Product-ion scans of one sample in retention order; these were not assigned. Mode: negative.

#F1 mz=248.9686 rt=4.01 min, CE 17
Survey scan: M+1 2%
m/z       abundance
===================
125.0761  0.008
186.9727  0.008
210.9763  0.006
248.9684  1.000

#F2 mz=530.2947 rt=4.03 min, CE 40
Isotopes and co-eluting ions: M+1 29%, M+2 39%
m/z       abundance
===================
152.9935  0.055
168.0396  0.062
224.0661  0.119
242.0764  0.050
255.1811  0.028
255.2281  1.000
256.2311  0.269
472.2454  0.032

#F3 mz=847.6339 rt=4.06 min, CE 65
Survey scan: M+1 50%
m/z       abundance
===================
168.0395  1.000
169.0421  0.031

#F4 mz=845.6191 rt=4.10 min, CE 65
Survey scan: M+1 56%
m/z       abundance
===================
168.0394  1.000
169.0424  0.037

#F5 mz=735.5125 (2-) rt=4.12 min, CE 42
m/z       abundance
===================
168.0392  1.000
685.5204  0.109
686.5245  0.039
687.5349  0.604
688.5381  0.222

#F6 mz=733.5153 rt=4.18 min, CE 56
m/z       abundance
===================
108.9884  0.021
136.9822  0.021
168.0397  1.000
169.0421  0.027
204.9858  0.023

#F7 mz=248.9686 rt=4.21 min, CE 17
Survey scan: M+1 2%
m/z       abundance
===================
166.0556  0.023
181.0047  0.015
206.1290  0.014
217.9767  0.009
236.0848  0.015
248.9688  1.000

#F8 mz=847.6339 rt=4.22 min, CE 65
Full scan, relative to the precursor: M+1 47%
m/z       abundance
===================
168.0396  1.000
169.0426  0.061

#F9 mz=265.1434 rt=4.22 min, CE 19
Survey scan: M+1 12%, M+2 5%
m/z       abundance
===================
101.0228  0.051
111.0041  0.155
127.0735  0.036
137.0228  0.032
159.0059  0.051
161.9944  0.044
170.9817  0.038
176.9940  0.037
205.0457  0.052
207.0771  0.050
207.1715  0.042
219.0982  0.032
246.9931  0.048
265.1436  1.000

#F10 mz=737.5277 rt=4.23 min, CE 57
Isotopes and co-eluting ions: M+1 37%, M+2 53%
m/z       abundance
===================
168.0126  0.023
168.0397  1.000
169.0435  0.043
170.0449  0.021
687.5324  0.021

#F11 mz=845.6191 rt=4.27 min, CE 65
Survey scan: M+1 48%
m/z       abundance
===================
168.0399  1.000
169.0428  0.033

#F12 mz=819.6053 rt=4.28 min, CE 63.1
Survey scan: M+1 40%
m/z       abundance
===================
168.0397  1.000
169.0430  0.034
279.2274  0.046

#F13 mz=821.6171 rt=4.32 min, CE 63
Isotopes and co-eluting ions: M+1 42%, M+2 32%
m/z       abundance
===================
168.0393  1.000
169.0431  0.062
283.2582  0.032
771.6254  0.028

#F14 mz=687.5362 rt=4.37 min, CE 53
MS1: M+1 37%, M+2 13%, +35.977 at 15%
m/z       abundance
===================
168.0395  1.000
169.0423  0.061
304.0374  0.020
414.9742  0.024
687.5392  0.025

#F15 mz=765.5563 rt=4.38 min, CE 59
m/z       abundance
===================
168.0400  1.000
169.0436  0.072
196.0334  0.038
214.9909  0.022
255.2268  0.030
282.2461  0.022
283.2599  0.112
303.2295  0.050
715.5627  0.029
716.5705  0.026

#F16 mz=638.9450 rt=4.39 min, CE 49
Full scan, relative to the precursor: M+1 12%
m/z       abundance
===================
108.9759  0.442
118.0094  0.555
118.9881  0.669
125.0940  0.639
148.0196  0.570
168.9848  1.000
186.9798  0.636
237.0093  0.645
258.9854  0.490
288.9843  0.541
322.9867  0.450
391.9405  0.582
459.4511  0.457
520.9562  0.811

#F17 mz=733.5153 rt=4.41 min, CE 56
m/z       abundance
===================
168.0396  1.000
687.5325  0.036

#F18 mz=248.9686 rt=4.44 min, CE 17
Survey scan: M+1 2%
m/z       abundance
===================
110.3936  0.018
248.9677  1.000

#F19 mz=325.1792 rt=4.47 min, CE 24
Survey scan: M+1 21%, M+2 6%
m/z       abundance
===================
170.9699  0.036
182.9734  0.052
183.0088  0.472
184.0015  0.061
184.0143  0.062
198.0316  0.037
201.1108  0.034
206.0191  0.038
219.0947  0.035
238.0420  0.080
239.0564  0.032
258.0316  0.037
264.9854  0.041
325.1782  1.000

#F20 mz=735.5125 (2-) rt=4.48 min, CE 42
m/z       abundance
===================
168.0396  1.000
169.0433  0.032
255.2279  0.034
303.2275  0.037
685.5206  0.094
686.5231  0.043
687.5356  0.665
688.5402  0.230

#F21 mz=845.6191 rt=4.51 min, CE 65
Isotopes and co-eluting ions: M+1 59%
m/z       abundance
===================
168.0396  1.000

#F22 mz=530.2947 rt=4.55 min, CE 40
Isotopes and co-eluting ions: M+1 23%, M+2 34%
m/z       abundance
===================
224.0637  0.086
242.0765  0.023
255.2286  1.000
256.2324  0.182

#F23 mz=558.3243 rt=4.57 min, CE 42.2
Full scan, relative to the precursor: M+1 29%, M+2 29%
m/z       abundance
===================
152.9919  0.031
168.0394  0.062
224.0665  0.093
225.0677  0.027
281.2420  0.145
283.2591  1.000
284.2621  0.256

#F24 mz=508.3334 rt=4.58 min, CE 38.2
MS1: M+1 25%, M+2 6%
m/z       abundance
===================
168.0398  0.055
194.0577  0.023
224.0648  0.098
234.0035  0.021
283.2594  1.000
284.2628  0.219

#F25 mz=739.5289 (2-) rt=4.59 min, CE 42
m/z       abundance
===================
112.0128  0.079
168.0108  0.098
168.0391  1.000
169.0416  0.086
196.0338  0.086
255.2283  0.160
279.2278  0.620
280.2299  0.134
281.2454  0.182
283.2593  0.278
687.5344  0.372
688.5338  0.277
689.5430  0.229
690.5497  0.095

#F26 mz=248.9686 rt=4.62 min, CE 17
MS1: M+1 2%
m/z       abundance
===================
127.0147  0.005
132.9856  0.014
165.0202  0.017
206.0041  0.016
248.9675  1.000

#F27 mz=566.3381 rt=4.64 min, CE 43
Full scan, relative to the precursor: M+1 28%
m/z       abundance
===================
152.9921  0.046
168.0382  0.048
224.0645  0.167
281.2428  0.330
282.2465  0.076
283.2589  1.000
284.2622  0.133

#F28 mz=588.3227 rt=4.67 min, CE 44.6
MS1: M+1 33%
m/z       abundance
===================
118.9902  0.233
168.0363  0.234
169.0433  0.294
177.1522  0.255
224.0653  0.595
225.0631  0.333
231.2102  0.250
255.2314  0.245
259.2420  0.242
303.2291  1.000
304.2318  0.248
305.2467  0.281
362.9826  0.330
482.9779  0.244

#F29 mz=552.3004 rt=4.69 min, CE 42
m/z       abundance
===================
152.9914  0.044
168.0374  0.081
224.0649  0.226
225.0677  0.024
242.0756  0.039
269.2426  0.138
277.2130  0.036
279.2276  1.000
280.2313  0.186
281.2438  0.326

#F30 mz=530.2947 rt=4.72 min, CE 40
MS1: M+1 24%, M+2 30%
m/z       abundance
===================
152.9924  0.031
168.0366  0.030
224.0649  0.097
255.2287  1.000
256.2314  0.230

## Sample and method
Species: Homo sapiens
Mass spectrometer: Agilent 6550 QTOF
Material: follicular fluid
Method: HILIC negative mode
Clinical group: unexplained infertility
Run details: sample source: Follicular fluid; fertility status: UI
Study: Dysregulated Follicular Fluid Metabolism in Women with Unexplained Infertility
